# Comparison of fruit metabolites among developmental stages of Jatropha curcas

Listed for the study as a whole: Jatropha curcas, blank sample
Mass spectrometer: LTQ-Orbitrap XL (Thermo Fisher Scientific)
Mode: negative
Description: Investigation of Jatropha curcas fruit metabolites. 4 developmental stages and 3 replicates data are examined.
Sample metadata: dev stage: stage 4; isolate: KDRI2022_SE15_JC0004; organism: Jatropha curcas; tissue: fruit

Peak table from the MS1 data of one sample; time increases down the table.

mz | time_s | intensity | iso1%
915.244 | 577 | 3.4e5 | -
913.265 | 577 | 2.3e5 | -
135.030 | 577 | 1.8e5 | -
180.052 | 577 | 1.7e5 | -
381.103 | 577 | 1.7e5 | -
538.081 | 577 | 1.7e5 | -
855.259 | 577 | 1.0e5 | -
811.197 | 577 | 9.1e4 | -
203.019 | 579 | 6.8e5 | -
985.250 | 579 | 2.4e5 | -
395.046 | 580 | 6.7e5 | -
191.013 | 580 | 2.5e5 | -
435.957 | 580 | 1.4e5 | -
533.134 | 580 | 1.1e5 | -
190.997 | 580 | 8.3e4 | -
199.073 | 580 | 7.8e4 | -
147.030 | 582 | 4.9e5 | -
597.053 | 582 | 2.8e5 | -
407.003 | 582 | 2.8e5 | 19
154.998 | 582 | 1.4e5 | -
130.998 | 582 | 8.6e4 | -
288.996 | 582 | 7.5e4 | -
191.015 | 584 | 5.9e5 | -
987.264 | 584 | 3.3e5 | 43
627.983 | 584 | 2.1e5 | -
288.986 | 584 | 2.1e5 | -
599.030 | 584 | 2.0e5 | -
191.031 | 584 | 1.7e5 | -
191.027 | 584 | 1.7e5 | -
191.010 | 584 | 1.6e5 | -
191.028 | 584 | 1.5e5 | -
191.008 | 584 | 1.4e5 | -
191.030 | 584 | 1.3e5 | -
191.002 | 584 | 1.1e5 | -
111.010 | 584 | 9.2e4 | -
103.040 | 584 | 8.1e4 | -
405.027 | 585 | 5.8e5 | 11
997.440 | 585 | 1.7e5 | 46
628.991 | 585 | 1.6e5 | -
805.413 | 587 | 4.7e5 | 45
650.983 | 587 | 1.2e5 | -
693.171 | 589 | 1.0e5 | -
207.059 | 590 | 3.5e5 | -
421.134 | 592 | 9.1e4 | -
274.980 | 594 | 1.7e5 | -
578.083 | 594 | 1.1e5 | -
501.144 | 594 | 8.2e4 | -
128.959 | 597 | 2.6e5 | -
217.035 | 597 | 1.9e5 | -
387.113 | 597 | 1.5e5 | -
235.045 | 597 | 1.1e5 | -
159.030 | 599 | 6.1e5 | -
509.169 | 599 | 9.5e4 | -
254.114 | 604 | 2.2e5 | -
477.143 | 606 | 6.0e5 | 21
174.040 | 606 | 2.9e5 | -
257.077 | 606 | 2.4e5 | -
350.001 | 606 | 1.9e5 | -
232.046 | 606 | 9.3e4 | -
742.429 | 606 | 7.8e4 | -
308.098 | 608 | 2.2e5 | -
211.996 | 608 | 1.1e5 | -
482.158 | 608 | 1.0e5 | -
188.056 | 608 | 8.1e4 | -
353.019 | 608 | 7.4e4 | -
348.004 | 610 | 2.7e5 | -
283.102 | 610 | 1.6e5 | -
958.360 | 610 | 1.2e5 | 52
355.029 | 611 | 4.8e5 | 14
140.986 | 611 | 7.8e4 | -
177.040 | 613 | 4.0e5 | -
438.096 | 613 | 1.5e5 | -
401.021 | 613 | 1.1e5 | -
169.025 | 613 | 8.3e4 | -
733.201 | 615 | 1.2e5 | -
172.061 | 619 | 1.8e5 | -
330.118 | 619 | 1.6e5 | -
679.227 | 620 | 7.7e4 | -
809.217 | 622 | 1.7e5 | 33
376.124 | 622 | 1.5e5 | -
553.195 | 624 | 1.2e5 | 26
202.072 | 626 | 3.1e5 | 9
308.098 | 629 | 1.5e5 | -
348.004 | 631 | 2.4e5 | -
350.001 | 631 | 2.2e5 | -
257.077 | 631 | 2.0e5 | -
129.038 | 631 | 1.6e5 | -
958.360 | 631 | 1.1e5 | 62
217.035 | 631 | 7.7e4 | -
199.074 | 631 | 7.6e4 | -
477.143 | 633 | 5.4e5 | -
173.009 | 636 | 1.7e5 | -
171.029 | 636 | 1.0e5 | -
611.142 | 638 | 4.9e5 | 17
528.164 | 642 | 2.5e5 | -
1180.432 | 642 | 1.1e5 | -
355.030 | 649 | 2.2e5 | 18
169.025 | 649 | 2.2e5 | -
399.024 | 649 | 1.5e5 | -
215.032 | 649 | 1.3e5 | -
128.959 | 652 | 3.4e5 | -
421.134 | 656 | 3.1e5 | -
941.259 | 659 | 3.2e5 | 35
471.134 | 659 | 2.1e5 | 25
233.066 | 659 | 9.3e4 | -
432.062 | 661 | 1.8e5 | -
279.038 | 663 | 9.5e4 | -
444.089 | 663 | 8.6e4 | -
199.075 | 663 | 7.9e4 | -
173.009 | 665 | 1.7e5 | -
1321.645 | 665 | 1.6e5 | -
441.930 | 665 | 1.5e5 | -
386.075 | 665 | 1.2e5 | -
268.961 | 665 | 1.1e5 | -
302.923 | 665 | 9.2e4 | -
395.110 | 666 | 2.4e5 | -
416.088 | 666 | 1.0e5 | -
699.216 | 666 | 7.5e4 | -
647.165 | 668 | 1.2e5 | -
661.399 | 668 | 7.5e4 | -
927.280 | 672 | 1.2e5 | 29
1135.654 | 673 | 9.3e4 | -
174.040 | 673 | 7.4e4 | -
205.035 | 677 | 2.9e5 | -
724.236 | 679 | 1.2e5 | 35
411.097 | 679 | 9.6e4 | -
865.294 | 680 | 1.5e5 | -
439.933 | 680 | 9.0e4 | -
384.078 | 682 | 3.0e5 | 23
204.087 | 684 | 2.9e5 | -
112.985 | 684 | 1.5e5 | -
187.024 | 686 | 5.8e5 | 10
316.049 | 686 | 4.2e5 | 16
169.014 | 686 | 1.7e5 | -
653.031 | 688 | 2.2e5 | 21
698.089 | 688 | 1.5e5 | -
189.040 | 689 | 1.7e5 | -
295.103 | 689 | 1.1e5 | -
348.075 | 689 | 1.1e5 | -
256.935 | 689 | 7.8e4 | -
179.002 | 691 | 3.4e5 | -
571.070 | 693 | 1.9e5 | -
130.051 | 693 | 1.8e5 | -
194.031 | 695 | 3.2e5 | -
265.082 | 695 | 1.4e5 | -
381.066 | 695 | 1.2e5 | -
543.140 | 695 | 8.2e4 | -
219.077 | 696 | 2.2e5 | -
793.223 | 696 | 1.8e5 | 37
1073.301 | 696 | 9.3e4 | -
335.134 | 696 | 8.2e4 | -
396.102 | 696 | 7.5e4 | -
592.170 | 698 | 7.3e5 | 28
463.030 | 698 | 2.5e5 | -
465.027 | 698 | 1.8e5 | -
306.057 | 698 | 1.4e5 | -
465.098 | 698 | 8.5e4 | -
281.035 | 698 | 7.9e4 | -
205.035 | 700 | 3.9e5 | -
279.038 | 700 | 2.5e5 | -
145.050 | 700 | 2.2e5 | -
333.057 | 700 | 8.1e4 | -
361.088 | 702 | 2.2e5 | -
672.206 | 704 | 9.7e4 | -
147.030 | 705 | 6.8e5 | 6
177.076 | 705 | 3.5e5 | -
265.092 | 705 | 3.4e5 | -
471.134 | 705 | 1.8e5 | -
311.097 | 705 | 1.4e5 | -
570.138 | 705 | 9.9e4 | -
737.233 | 707 | 3.4e5 | -
614.200 | 707 | 9.0e4 | -
765.228 | 707 | 8.8e4 | -
699.216 | 709 | 9.1e4 | -
383.118 | 709 | 7.8e4 | -
339.056 | 709 | 7.5e4 | -
297.082 | 711 | 1.2e5 | -
273.001 | 711 | 1.0e5 | -
235.045 | 711 | 8.8e4 | -
578.171 | 711 | 7.9e4 | -
118.022 | 712 | 2.6e5 | -
947.344 | 712 | 2.2e5 | 39
336.988 | 712 | 2.1e5 | -
731.413 | 712 | 1.3e5 | -
338.985 | 712 | 1.3e5 | -
1007.270 | 714 | 2.3e5 | 46
792.215 | 714 | 1.8e5 | -
182.993 | 714 | 1.5e5 | -
159.066 | 714 | 1.1e5 | -
316.049 | 716 | 7.4e5 | 10
142.051 | 716 | 5.5e5 | -
186.040 | 716 | 2.6e5 | -
529.139 | 718 | 2.8e5 | 22
535.149 | 718 | 1.5e5 | -
195.029 | 718 | 1.1e5 | -
779.207 | 718 | 8.5e4 | -
221.030 | 720 | 5.5e5 | -
341.108 | 720 | 1.1e5 | -
927.281 | 720 | 1.0e5 | -
257.175 | 720 | 9.0e4 | -
260.023 | 721 | 6.3e5 | 7
516.163 | 721 | 3.2e5 | -
809.218 | 721 | 8.7e4 | -
795.238 | 723 | 3.1e5 | -
941.259 | 723 | 1.9e5 | -
1034.288 | 723 | 7.9e4 | 62
396.114 | 723 | 7.7e4 | -
513.144 | 725 | 6.7e5 | 21
180.066 | 725 | 1.4e5 | -
396.042 | 725 | 9.6e4 | -
348.075 | 727 | 2.1e5 | -
350.108 | 727 | 8.6e4 | -
916.259 | 727 | 8.1e4 | -
218.067 | 727 | 7.8e4 | -
506.150 | 728 | 6.1e5 | 21
809.254 | 730 | 3.2e5 | 30
529.139 | 730 | 2.9e5 | -
336.969 | 730 | 2.9e5 | -
576.155 | 730 | 1.5e5 | 61
807.239 | 730 | 1.1e5 | -
1024.793 | 730 | 9.9e4 | 78
172.061 | 730 | 9.0e4 | -
334.972 | 732 | 3.9e5 | -
231.014 | 732 | 2.7e5 | -
523.185 | 732 | 2.5e5 | 30
336.129 | 732 | 1.6e5 | -
394.045 | 732 | 1.4e5 | -
290.087 | 732 | 1.4e5 | -
128.071 | 732 | 9.6e4 | -
349.161 | 732 | 9.4e4 | -
295.066 | 732 | 8.9e4 | -
204.087 | 734 | 3.9e5 | -
242.066 | 734 | 2.5e5 | -
955.275 | 734 | 1.6e5 | 49
203.002 | 734 | 1.4e5 | -
1172.328 | 734 | 1.0e5 | 90
234.098 | 734 | 9.1e4 | -
729.397 | 734 | 8.6e4 | -
858.236 | 736 | 6.6e5 | 71
711.189 | 736 | 5.3e5 | 57
161.009 | 736 | 4.1e5 | -
192.052 | 736 | 2.9e5 | -
1423.385 | 736 | 1.6e5 | 50
553.195 | 736 | 9.9e4 | -
260.023 | 737 | 4.4e5 | -
482.159 | 737 | 2.3e5 | 26
1246.346 | 737 | 1.3e5 | 100
353.019 | 737 | 1.3e5 | -
249.061 | 737 | 1.3e5 | -
645.186 | 737 | 1.2e5 | 40
511.157 | 737 | 9.3e4 | -
769.714 | 737 | 8.9e4 | -
647.202 | 739 | 7.0e5 | 28
969.291 | 739 | 2.4e5 | 37
1180.827 | 739 | 9.9e4 | -
1033.277 | 739 | 9.7e4 | 110
116.007 | 739 | 8.9e4 | -
465.115 | 741 | 2.9e5 | -
945.329 | 741 | 1.6e5 | 39
237.007 | 741 | 1.3e5 | -
823.234 | 741 | 1.1e5 | -
385.171 | 741 | 1.0e5 | -
889.244 | 743 | 1.1e5 | -
672.206 | 743 | 1.0e5 | -
337.043 | 743 | 7.4e4 | -
367.124 | 744 | 3.4e5 | -
615.197 | 744 | 2.5e5 | -
382.099 | 744 | 2.3e5 | -
488.054 | 744 | 1.5e5 | -
134.047 | 744 | 1.5e5 | -
777.210 | 744 | 9.3e4 | 91
471.081 | 746 | 5.1e5 | 20
287.090 | 746 | 4.9e5 | -
661.181 | 746 | 3.7e5 | 24
1304.370 | 746 | 2.8e5 | 86
339.129 | 746 | 2.2e5 | -
391.123 | 746 | 1.6e5 | -
598.206 | 746 | 1.5e5 | -
341.108 | 746 | 1.4e5 | -
289.087 | 746 | 1.3e5 | -
314.108 | 746 | 1.3e5 | -
231.098 | 746 | 9.7e4 | -
285.074 | 746 | 9.7e4 | -
399.186 | 746 | 8.0e4 | -
137.035 | 746 | 8.0e4 | -
469.066 | 746 | 7.5e4 | -
1378.890 | 748 | 3.0e5 | -
835.233 | 748 | 1.9e5 | 80
1379.392 | 748 | 1.8e5 | -
474.160 | 748 | 1.8e5 | -
413.165 | 748 | 1.8e5 | -
251.113 | 748 | 7.6e4 | -
1312.366 | 750 | 1.4e5 | 150
1050.285 | 750 | 1.4e5 | -
459.159 | 750 | 1.1e5 | -
162.019 | 750 | 8.4e4 | -
909.252 | 751 | 3.2e5 | 72
1165.319 | 751 | 2.4e5 | 108
233.066 | 751 | 1.8e5 | -
983.269 | 751 | 9.1e4 | -
510.153 | 753 | 3.4e5 | -
843.231 | 753 | 2.9e5 | 72
1101.333 | 753 | 1.2e5 | 30
381.014 | 753 | 1.2e5 | -
189.088 | 753 | 8.5e4 | -
641.191 | 755 | 3.1e5 | 25
202.072 | 755 | 2.7e5 | -
571.148 | 755 | 2.4e5 | 24
619.207 | 755 | 1.7e5 | 29
384.093 | 755 | 1.5e5 | -
383.011 | 755 | 1.0e5 | -
471.171 | 755 | 1.0e5 | -
485.150 | 755 | 8.6e4 | -
658.227 | 755 | 8.6e4 | -
444.006 | 755 | 7.8e4 | -
554.113 | 757 | 7.4e5 | 23
268.046 | 757 | 2.0e5 | -
331.057 | 757 | 1.4e5 | -
680.202 | 757 | 1.1e5 | -
806.264 | 757 | 1.1e5 | 36
442.009 | 757 | 9.5e4 | -
421.134 | 758 | 4.8e5 | 16
505.181 | 758 | 1.1e5 | -
178.037 | 758 | 1.1e5 | -
707.202 | 758 | 7.7e4 | -
490.141 | 760 | 1.1e5 | -
230.012 | 760 | 9.0e4 | -
931.265 | 762 | 3.6e5 | 66
328.089 | 762 | 2.6e5 | -
282.084 | 762 | 2.5e5 | -
534.145 | 762 | 1.7e5 | 31
562.086 | 762 | 1.4e5 | -
357.082 | 762 | 1.1e5 | -
776.210 | 762 | 7.6e4 | -
549.145 | 762 | 7.4e4 | -
465.087 | 763 | 5.9e5 | 14
421.061 | 763 | 5.0e5 | 15
394.062 | 763 | 4.1e5 | 12
614.157 | 763 | 3.1e5 | 21
699.116 | 763 | 1.5e5 | -
429.033 | 763 | 1.5e5 | -
413.165 | 763 | 1.2e5 | -
219.051 | 763 | 1.1e5 | -
701.096 | 763 | 1.1e5 | -
555.029 | 763 | 1.1e5 | -
1161.392 | 763 | 1.1e5 | 39
325.107 | 763 | 1.0e5 | -
945.460 | 763 | 1.0e5 | -
1012.248 | 763 | 1.0e5 | -
299.122 | 763 | 8.8e4 | -
461.033 | 763 | 8.3e4 | -
377.072 | 763 | 7.4e4 | -
429.042 | 763 | 7.4e4 | -
169.014 | 765 | 2.5e5 | -
479.139 | 765 | 2.4e5 | 28
151.003 | 765 | 1.9e5 | -
399.150 | 765 | 1.7e5 | -
537.108 | 765 | 1.7e5 | 31
271.045 | 765 | 1.6e5 | -
523.093 | 765 | 1.4e5 | -
415.027 | 765 | 1.3e5 | -
331.052 | 765 | 1.2e5 | -
331.077 | 765 | 1.2e5 | 30
331.050 | 765 | 9.4e4 | -
479.103 | 765 | 8.9e4 | -
399.186 | 765 | 7.7e4 | -
147.030 | 767 | 7.0e5 | -
597.165 | 767 | 5.9e5 | 22
147.066 | 767 | 5.3e5 | -
471.134 | 767 | 1.9e5 | -
445.059 | 767 | 8.4e4 | -
865.244 | 768 | 2.8e5 | 76
505.082 | 768 | 2.0e5 | -
129.019 | 768 | 1.8e5 | -
809.254 | 768 | 1.2e5 | -
427.144 | 768 | 1.0e5 | -
205.035 | 770 | 4.0e5 | -
173.009 | 770 | 1.6e5 | -
718.197 | 770 | 1.6e5 | -
330.082 | 770 | 1.2e5 | -
1311.878 | 770 | 8.9e4 | -
1095.418 | 770 | 8.0e4 | -
205.071 | 770 | 7.4e4 | -
614.200 | 772 | 6.1e5 | 32
311.098 | 772 | 5.3e5 | -
381.129 | 772 | 4.7e5 | 13
485.061 | 772 | 3.5e5 | -
301.069 | 772 | 3.5e5 | -
531.191 | 772 | 2.7e5 | -
487.058 | 772 | 1.8e5 | -
515.160 | 772 | 1.4e5 | 31
346.114 | 772 | 1.3e5 | -
458.989 | 772 | 1.1e5 | -
445.155 | 772 | 9.0e4 | -
349.053 | 772 | 8.7e4 | -
857.246 | 774 | 3.9e5 | 70
517.212 | 774 | 1.9e5 | -
259.129 | 775 | 8.8e4 | -
471.081 | 777 | 4.9e5 | 17
507.134 | 777 | 3.9e5 | 23
